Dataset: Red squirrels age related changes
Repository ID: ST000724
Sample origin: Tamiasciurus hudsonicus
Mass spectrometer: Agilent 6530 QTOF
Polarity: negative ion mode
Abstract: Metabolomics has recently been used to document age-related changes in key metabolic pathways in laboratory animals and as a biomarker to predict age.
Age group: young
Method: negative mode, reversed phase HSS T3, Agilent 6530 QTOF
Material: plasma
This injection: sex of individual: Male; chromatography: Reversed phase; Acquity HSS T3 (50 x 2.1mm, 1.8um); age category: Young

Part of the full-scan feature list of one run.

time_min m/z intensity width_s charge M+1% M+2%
22.69 450.301 2.5e3 3 - - -
22.69 901.588 1.7e3 4 1 55 -
22.69 714.505 1.6e3 8 - - -
22.71 309.205 3.0e3 3 - - -
22.71 414.173 2.1e3 2 - - -
22.71 573.490 2.1e3 2 - - -
22.71 287.223 1.6e3 3 - - -
22.71 588.509 1.5e3 2 - - -
22.72 654.310 5.9e3 6 - - -
22.72 561.336 5.6e3 6 - - -
22.72 548.297 3.9e3 4 - - -
22.72 509.345 3.0e3 5 - - -
22.72 698.322 2.0e3 3 - - -
22.72 651.438 1.6e3 4 - - -
22.72 989.621 1.6e3 2 - - -
22.72 716.297 1.3e3 3 - - -
22.73 476.187 4.4e3 3 1 41 -
22.73 299.258 4.2e3 3 1 32 -
22.73 626.321 3.7e3 4 1 37 38
22.73 659.508 3.5e3 4 - - -
22.73 704.343 3.1e3 2 - - -
22.73 966.633 1.7e3 5 - - -
22.73 698.427 1.3e3 5 1 71 -
22.74 943.635 6.6e3 3 1 83 81
22.74 734.421 4.0e3 3 - - -
22.74 894.588 3.8e3 3 - - -
22.74 968.643 3.6e3 2 - - -
22.74 967.631 3.6e3 2 - - -
22.74 735.424 3.2e3 3 - - -
22.74 404.159 2.2e3 3 - - -
22.74 724.402 2.0e3 4 1 68 -
22.74 603.436 1.8e3 4 - - -
22.74 942.649 1.5e3 5 - - -
22.74 540.345 1.3e3 4 - - -
22.74 993.650 1.3e3 3 - - -
22.74 363.206 6.9e3 3 1 26 32
22.74 361.192 6.7e3 3 1 27 -
22.74 403.158 4.8e3 3 - - -
22.74 455.344 4.4e3 3 1 43 -
22.74 690.401 4.3e3 3 1 59 27
22.74 685.406 3.2e3 2 - - -
22.74 439.207 2.5e3 3 - - -
22.74 938.580 2.4e3 4 1 51 -
22.74 697.438 1.9e3 4 - - -
22.74 397.209 1.8e3 4 - - -
22.74 923.638 1.7e3 3 1 79 -
22.74 385.194 1.6e3 4 - - -
22.74 917.626 1.4e3 3 - - -
22.74 523.340 1.2e3 3 - - -
22.75 394.265 4.8e3 2 - - -
22.75 419.316 4.6e3 3 - - -
22.75 907.675 2.5e3 3 1 62 -
22.75 439.339 2.4e3 6 1 32 -
22.75 725.572 2.0e3 5 - - -
22.75 491.337 2.0e3 4 - - -
22.75 852.605 1.9e3 3 - - -
22.75 732.424 1.8e3 4 1 68 -
22.75 682.392 1.5e3 3 - - -
22.75 988.641 1.3e3 5 1 91 -
22.76 883.676 6.9e3 3 1 61 -
22.76 436.124 5.1e3 2 - - -
22.76 700.400 4.6e3 4 - - -
22.76 153.868 3.7e3 3 - - -
22.76 701.402 3.7e3 4 1 39 -
22.76 191.860 3.6e3 2 - - -
22.76 662.395 3.6e3 4 - - -
22.76 321.176 3.6e3 7 - - -
22.76 659.398 3.4e3 3 1 43 -
22.76 639.418 3.3e3 4 - - -
22.76 456.139 2.8e3 3 - - -
22.76 459.289 2.8e3 4 - - -
22.76 640.408 2.8e3 3 - - -
22.76 193.857 2.7e3 2 - - -
22.76 155.865 2.2e3 3 - - -
22.76 117.929 2.2e3 3 - - -
22.76 750.397 1.9e3 3 - - -
22.76 451.331 1.8e3 4 - - -
22.76 425.159 1.6e3 4 - - -
22.76 680.387 1.6e3 2 - - -
22.76 738.381 1.5e3 3 - - -
22.76 494.110 1.5e3 2 - - -
22.76 976.674 1.4e3 3 1 64 -
22.76 487.314 1.4e3 6 - - -
22.76 748.425 1.3e3 4 - - -
22.76 934.637 1.2e3 4 - - -
22.76 293.181 1.2e3 9 - - -
22.76 935.634 1.2e3 4 - - -
22.76 446.151 1.2e3 2 - - -
22.77 506.325 6.4e3 3 1 33 -
22.77 661.400 6.2e3 5 - - -
22.77 387.254 6.2e3 4 1 30 -
22.77 658.390 4.7e3 3 - - -
22.77 405.175 4.5e3 4 - - -
22.77 466.168 4.4e3 7 1 47 -
22.77 663.398 4.2e3 5 1 63 42
22.77 717.434 4.0e3 3 1 47 -
22.77 877.660 3.8e3 3 1 59 -
22.77 951.660 3.6e3 3 1 54 -
22.77 442.154 3.6e3 3 1 39 41
22.77 584.352 3.5e3 3 1 35 33
22.77 695.432 2.8e3 2 - - -
22.77 132.942 2.4e3 6 - - -
22.77 641.412 2.3e3 3 - - -
22.77 963.617 2.1e3 5 1 74 -
22.77 438.197 2.0e3 4 - - -
22.77 746.437 2.0e3 4 - - -
22.77 676.399 1.9e3 3 - - -
22.77 414.132 1.8e3 3 - - -
22.77 502.174 1.7e3 3 - - -
22.77 707.408 1.7e3 3 - - -
22.77 102.936 1.6e3 4 - - -
22.77 447.146 1.6e3 3 - - -
22.77 145.925 1.5e3 5 - - -
22.77 696.425 1.5e3 7 - - -
22.77 677.401 1.4e3 3 - - -
22.77 457.145 1.4e3 6 - - -
22.77 488.161 1.2e3 5 - - -
22.77 991.679 1.2e3 3 - - -
22.78 694.429 3.6e3 4 - - -
22.78 708.438 3.4e3 3 - - -
22.78 709.430 2.1e3 4 - - -
22.78 433.173 2.0e3 4 - - -
22.78 407.173 1.9e3 3 - - -
22.78 313.236 1.7e3 5 - - -
22.78 473.167 1.5e3 6 - - -
22.78 406.173 1.3e3 3 - - -
22.78 450.178 1.3e3 5 - - -
22.79 473.307 5.8e3 5 - - -
22.79 653.376 2.4e3 2 - - -
22.79 394.183 1.9e3 5 - - -
22.79 380.269 1.4e3 5 - - -
22.79 431.186 1.2e3 4 - - -
22.79 443.316 3.2e3 5 1 35 -
22.79 483.194 2.6e3 6 - - -
22.79 477.181 1.7e3 5 - - -
22.79 816.606 1.6e3 4 1 62 -
22.79 399.325 1.5e3 4 - - -
22.80 427.164 6.6e3 5 - - -
22.80 408.162 4.2e3 4 - - -
22.80 341.271 3.2e3 3 - - -
22.80 429.164 3.0e3 4 - - -
22.80 335.222 3.0e3 4 - - -
22.80 367.158 1.5e3 2 - - -
22.80 631.415 1.2e3 3 - - -
22.81 417.138 4.1e3 6 1 28 63
22.81 674.423 2.9e3 3 1 61 44
22.81 831.646 2.3e3 3 - - -
22.81 830.656 2.2e3 2 - - -
22.81 599.507 1.8e3 3 1 48 -
22.81 925.627 1.7e3 3 1 83 -
22.81 540.332 1.6e3 6 1 45 -
22.81 614.519 1.6e3 3 - - -
22.81 531.430 1.4e3 2 - - -
22.81 864.565 1.2e3 10 - - -
22.82 355.320 4.7e3 4 1 23 -
22.82 454.183 1.7e3 7 - - -
22.82 451.338 1.5e3 4 - - -
22.82 231.932 1.2e3 5 - - -
22.83 552.366 7.5e3 3 1 33 -
22.83 532.302 4.3e3 3 1 37 -
22.83 440.187 1.9e3 3 - - -
22.84 433.331 7.4e3 9 1 31 -
22.84 650.372 5.0e3 2 - - -
22.84 494.326 2.9e3 3 - - -
22.84 508.272 2.6e3 3 - - -
22.84 192.928 1.5e3 4 - - -
22.84 455.317 1.4e3 4 - - -
22.84 449.311 1.2e3 11 - - -
22.85 283.263 2.5e3 5 - - -
22.85 662.418 2.3e3 2 - - -
22.86 353.305 3.6e3 4 - - -
22.86 404.171 1.4e3 4 - - -
22.88 811.675 6.5e3 3 1 53 -
22.88 652.404 5.2e3 4 1 68 -
22.88 848.653 4.7e3 4 1 62 33
22.88 670.429 4.7e3 3 - - -
22.88 385.189 4.3e3 4 1 33 -
22.88 384.259 4.2e3 11 - - -
22.88 764.614 3.9e3 3 - - -
22.88 722.437 3.0e3 4 1 52 55
22.88 534.320 3.0e3 3 1 45 -
22.88 637.517 2.7e3 3 - - -
22.88 179.056 2.7e3 4 - - -
22.88 592.408 2.6e3 4 - - -
22.88 153.868 2.5e3 3 - - -
22.88 370.238 2.4e3 4 - - -
22.88 628.394 2.4e3 5 - - -
22.88 481.330 1.9e3 8 - - -
22.88 778.581 1.8e3 3 - - -
22.88 624.431 1.7e3 4 - - -
22.88 706.412 1.7e3 4 1 73 -
22.88 381.431 1.7e3 3 - - -
22.88 431.190 1.7e3 8 - - -
22.88 643.405 1.6e3 3 - - -
22.88 720.432 1.6e3 8 - - -
22.88 354.157 1.5e3 4 - - -
22.88 629.410 1.4e3 4 - - -
22.88 612.390 1.4e3 3 - - -
22.88 899.652 1.4e3 4 - - -
22.88 732.440 1.3e3 3 - - -
22.88 691.423 1.2e3 9 - - -
22.88 968.625 1.2e3 3 1 74 -
22.88 736.424 1.2e3 8 - - -
22.88 701.591 1.2e3 4 - - -
22.89 823.631 7.0e3 3 1 55 49
22.89 418.158 6.9e3 3 1 34 39
22.89 607.459 6.6e3 3 - - -
22.89 669.427 6.4e3 4 - - -
22.89 644.410 6.2e3 3 1 59 -
22.89 613.398 6.0e3 5 1 43 56
22.89 418.071 5.7e3 2 - - -
22.89 610.390 5.2e3 3 - - -
22.89 873.643 5.2e3 3 1 59 34
22.89 412.124 4.8e3 3 - - -
22.89 432.139 4.8e3 3 1 36 -
22.89 442.165 4.6e3 6 1 42 -
22.89 400.158 4.4e3 4 1 42 -
22.89 879.662 4.1e3 3 - - -
22.89 688.435 3.9e3 5 1 71 -
22.89 483.300 3.9e3 4 - - -
22.89 663.413 3.9e3 5 1 42 38
22.89 191.860 3.8e3 2 - - -
22.89 424.148 3.7e3 3 1 29 -
22.89 591.415 3.6e3 4 - - -
22.89 611.396 3.6e3 3 - - -
22.89 805.658 3.3e3 3 1 52 -
22.89 862.579 3.3e3 2 1 87 -
22.89 363.207 3.3e3 3 - - -
22.89 726.394 3.1e3 4 1 63 84
22.89 652.530 3.0e3 4 1 40 -
22.89 515.350 3.0e3 3 - - -
22.89 479.373 3.0e3 4 - - -
22.89 193.857 2.9e3 2 - - -
22.89 338.155 2.8e3 10 - - -
22.89 372.143 2.8e3 2 - - -
22.89 353.164 2.7e3 3 - - -
22.89 132.941 2.7e3 15 - - -
22.89 383.105 2.6e3 5 - - -
22.89 383.173 2.4e3 5 - - -
22.89 861.677 2.3e3 2 - - -
22.89 409.166 2.3e3 5 - - -
22.89 118.925 2.3e3 4 - - -
22.89 321.178 2.3e3 5 - - -
22.89 155.866 2.2e3 3 - - -
22.89 671.421 2.2e3 3 - - -
22.89 98.939 2.2e3 14 - - -
22.89 767.443 2.2e3 3 - - -
22.89 947.650 2.2e3 3 1 62 -
22.89 390.130 2.1e3 4 - - -
22.89 642.404 2.0e3 4 - - -
22.89 593.412 2.0e3 3 - - -
22.89 544.350 2.0e3 6 - - -
22.89 659.408 1.9e3 4 - - -
22.89 449.165 1.9e3 7 - - -
22.89 485.303 1.9e3 3 - - -
22.89 117.930 1.9e3 3 - - -
22.89 441.228 1.7e3 3 - - -
22.89 636.423 1.7e3 4 - - -
22.89 660.405 1.6e3 4 - - -
22.89 632.395 1.5e3 3 - - -
22.89 661.402 1.5e3 3 - - -
22.89 581.444 1.5e3 3 - - -
22.89 101.024 1.5e3 33 - - -
22.89 898.660 1.5e3 3 - - -
22.89 719.441 1.5e3 6 - - -
22.89 517.350 1.4e3 3 - - -
22.89 478.196 1.4e3 5 - - -
22.89 622.378 1.4e3 3 - - -
22.89 893.617 1.4e3 3 - - -
22.89 941.634 1.4e3 4 - - -
22.89 423.147 1.4e3 5 - - -
22.89 119.908 1.3e3 11 - - -
22.89 897.643 1.3e3 2 - - -
22.89 872.613 1.3e3 2 - - -
22.89 499.361 1.3e3 3 - - -
22.89 892.620 1.3e3 2 - - -
22.89 488.158 1.3e3 3 - - -
22.89 702.421 1.3e3 3 - - -
22.89 731.404 1.2e3 4 - - -
22.89 469.331 1.2e3 8 - - -
22.89 630.393 1.2e3 4 - - -
22.89 451.168 1.2e3 5 - - -
22.89 684.443 4.3e3 5 1 69 40
22.89 668.412 3.6e3 3 - - -
22.89 387.206 3.6e3 2 - - -
22.89 712.428 2.8e3 4 1 69 -
22.89 581.364 2.3e3 4 - - -
22.89 381.106 2.1e3 4 - - -
22.89 448.151 2.1e3 2 - - -
22.89 131.047 2.0e3 13 - - -
22.89 737.425 1.9e3 4 1 65 -
22.89 923.665 1.7e3 2 - - -
22.89 465.216 1.6e3 2 - - -
22.89 464.182 1.5e3 10 - - -
22.89 777.460 1.3e3 3 - - -
22.90 599.358 5.5e3 7 1 40 -
22.90 437.325 2.4e3 4 - - -
22.90 817.618 1.9e3 3 - - -
22.90 734.450 1.2e3 3 - - -
22.91 607.390 6.1e3 4 - - -
22.91 385.184 3.9e3 3 1 36 -
22.91 459.195 3.3e3 5 1 29 -
22.91 603.371 3.2e3 5 - - -
22.91 370.183 1.6e3 4 - - -
22.91 391.463 1.4e3 6 - - -
22.92 403.164 7.0e3 3 - - -
22.92 384.162 5.7e3 5 - - -
22.92 393.135 5.1e3 3 - - -
22.92 405.168 4.1e3 5 - - -
22.92 395.133 3.1e3 6 - - -
22.92 293.244 2.8e3 3 - - -
22.92 453.178 2.1e3 5 - - -
22.92 385.103 1.9e3 6 - - -
22.94 664.435 7.2e3 2 - - -
22.94 620.411 3.8e3 2 - - -
22.94 559.473 3.6e3 2 - - -
22.94 621.424 2.3e3 3 - - -
22.94 695.442 1.3e3 6 - - -
22.94 396.198 1.9e3 5 - - -
22.95 710.461 3.8e3 5 - - -
22.95 128.949 3.8e3 9 - - -
22.95 409.121 3.3e3 4 - - -
22.95 435.184 3.0e3 5 - - -
22.95 409.189 2.6e3 3 - - -
22.95 115.921 1.8e3 9 - - -
22.95 380.172 1.5e3 4 - - -
22.95 440.215 1.5e3 7 - - -
22.95 385.257 1.2e3 3 - - -
22.96 442.096 7.2e3 2 - - -
22.96 662.424 6.9e3 4 1 60 -
22.96 665.430 6.4e3 7 1 49 49
22.96 444.088 6.4e3 3 - - -
22.96 957.710 6.3e3 3 1 62 -
22.96 721.461 5.8e3 4 1 52 -
22.96 926.703 5.6e3 4 1 74 34
22.96 458.156 5.4e3 4 - - -
22.96 426.172 4.9e3 3 1 39 -
22.96 440.139 4.9e3 3 1 35 -
22.96 643.445 4.9e3 4 - - -
22.96 704.430 4.9e3 4 1 72 38
22.96 951.692 4.7e3 4 1 58 26
22.96 468.182 4.3e3 6 1 46 -
22.96 305.179 4.0e3 4 - - -
22.96 193.857 3.9e3 3 - - -
22.96 191.861 3.8e3 3 - - -
22.96 715.444 3.7e3 5 1 40 -
22.96 752.407 3.4e3 3 1 54 71
22.96 215.032 3.4e3 3 - - -
22.96 379.177 3.3e3 3 - - -
22.96 781.450 3.3e3 3 1 47 57
22.96 748.449 3.3e3 4 1 57 61
22.96 613.522 3.2e3 3 1 41 52
22.96 843.637 3.2e3 3 1 54 -
22.96 461.314 2.9e3 3 - - -
22.96 657.401 2.8e3 6 1 47 -
22.96 863.564 2.7e3 21 1 40 -
22.96 684.420 2.5e3 3 - - -
22.96 446.086 2.4e3 2 - - -
22.96 969.666 2.3e3 3 1 68 57
22.96 321.217 2.3e3 5 - - -
22.96 685.419 2.3e3 3 1 67 -
22.96 397.200 2.3e3 5 - - -
22.96 460.154 2.1e3 3 - - -
22.96 994.710 2.1e3 3 1 85 -
22.96 473.358 2.1e3 8 - - -
22.96 408.192 1.7e3 4 - - -
22.96 950.675 1.7e3 4 - - -
22.96 471.345 1.7e3 7 - - -
22.96 217.031 1.6e3 3 - - -
22.96 155.866 1.6e3 3 - - -
22.96 412.202 1.5e3 4 - - -
22.96 448.169 1.5e3 3 - - -
22.96 436.182 1.4e3 4 - - -
22.96 941.679 1.4e3 4 - - -
22.96 940.681 1.4e3 3 - - -
22.96 804.609 1.3e3 3 - - -
22.96 110.976 1.2e3 17 - - -
22.96 947.682 1.2e3 4 - - -
22.97 134.894 7.3e3 12 1 14 -
22.97 407.194 6.0e3 5 - - -
22.97 883.708 5.0e3 3 1 62 -
22.97 644.441 3.8e3 3 - - -
22.97 398.160 3.6e3 3 - - -
22.97 905.829 3.5e3 2 1 59 -
22.97 407.123 3.0e3 3 1 41 -
22.97 680.429 2.8e3 4 1 67 61
22.97 605.379 2.8e3 5 1 46 -
22.97 416.146 2.7e3 4 - - -
22.97 502.175 2.6e3 3 1 50 78
22.97 645.441 2.6e3 3 - - -
22.97 403.306 2.6e3 4 - - -
22.97 153.868 2.4e3 3 - - -
22.97 758.451 2.1e3 5 1 53 -
22.97 656.408 1.9e3 5 - - -
22.97 714.425 1.8e3 2 - - -
22.97 694.429 1.6e3 4 - - -
22.97 959.691 1.6e3 4 - - -
22.97 676.464 1.6e3 4 - - -
22.97 727.606 1.5e3 4 1 71 -
22.97 693.452 1.4e3 5 - - -
